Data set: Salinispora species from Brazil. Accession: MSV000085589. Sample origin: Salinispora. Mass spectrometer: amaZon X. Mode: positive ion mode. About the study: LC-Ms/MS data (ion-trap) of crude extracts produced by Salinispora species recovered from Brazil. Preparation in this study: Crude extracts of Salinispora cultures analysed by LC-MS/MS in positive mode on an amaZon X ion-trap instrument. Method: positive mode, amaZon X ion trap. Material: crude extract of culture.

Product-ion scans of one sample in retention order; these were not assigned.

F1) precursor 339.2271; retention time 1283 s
strong (>30%): 321.221
medium (5-30%): 303.298 295.148 226.222 233.158 294.147 320.072
weak (<5%): 322.196 268.242 237.023 265.180 266.054 277.247 282.148 276.054 278.054 293.117 304.304

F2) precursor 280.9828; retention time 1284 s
strong (>30%): 262.145 263.231 206.023
medium (5-30%): 245.085 239.179 203.210 264.178 219.959 234.079

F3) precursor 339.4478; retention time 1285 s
strong (>30%): 321.148 322.194
medium (5-30%): 277.220 239.095 281.055 243.117 321.288 267.130 295.273 265.023 221.055
weak (<5%): 305.148 304.302 223.117 269.052 298.023

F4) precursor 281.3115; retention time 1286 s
strong (>30%): 263.146
medium (5-30%): 245.211 221.898 262.164 265.930 271.024 247.055

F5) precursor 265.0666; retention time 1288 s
strong (>30%): 236.030 229.174 256.086
medium (5-30%): 237.023

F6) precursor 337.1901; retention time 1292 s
strong (>30%): 279.090
medium (5-30%): 272.042 318.211 319.027 319.243 273.233 279.255 271.076 309.929 295.090 308.150
weak (<5%): 207.117 293.117 262.242 301.179 276.968 232.038 209.148

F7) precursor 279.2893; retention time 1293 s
strong (>30%): 261.189 207.149
medium (5-30%): 242.117 218.085 262.054

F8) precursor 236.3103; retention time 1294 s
strong (>30%): 217.126

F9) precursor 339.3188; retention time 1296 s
strong (>30%): 321.215 279.087 265.019 303.314 293.135 321.389 280.039 240.117 261.086
medium (5-30%): 241.085 280.272 319.055 213.023 309.116 205.066 322.117 203.991 320.243

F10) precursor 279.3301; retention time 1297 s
strong (>30%): 270.086 204.961 220.117 206.991 218.991 261.180
medium (5-30%): 218.145

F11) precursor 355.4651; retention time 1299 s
strong (>30%): 319.227 337.246 227.134 295.226 241.140 213.149
medium (5-30%): 245.100 263.174 255.156 209.098 313.121 345.737 223.145 237.132 239.084 253.065 293.153 338.183

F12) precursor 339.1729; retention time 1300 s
strong (>30%): 321.260 280.124 303.274 320.259
medium (5-30%): 279.109 265.086 294.023 207.085 293.117 322.300 319.996 283.211 277.181 302.179 238.023 306.930 292.086
weak (<5%): 256.179
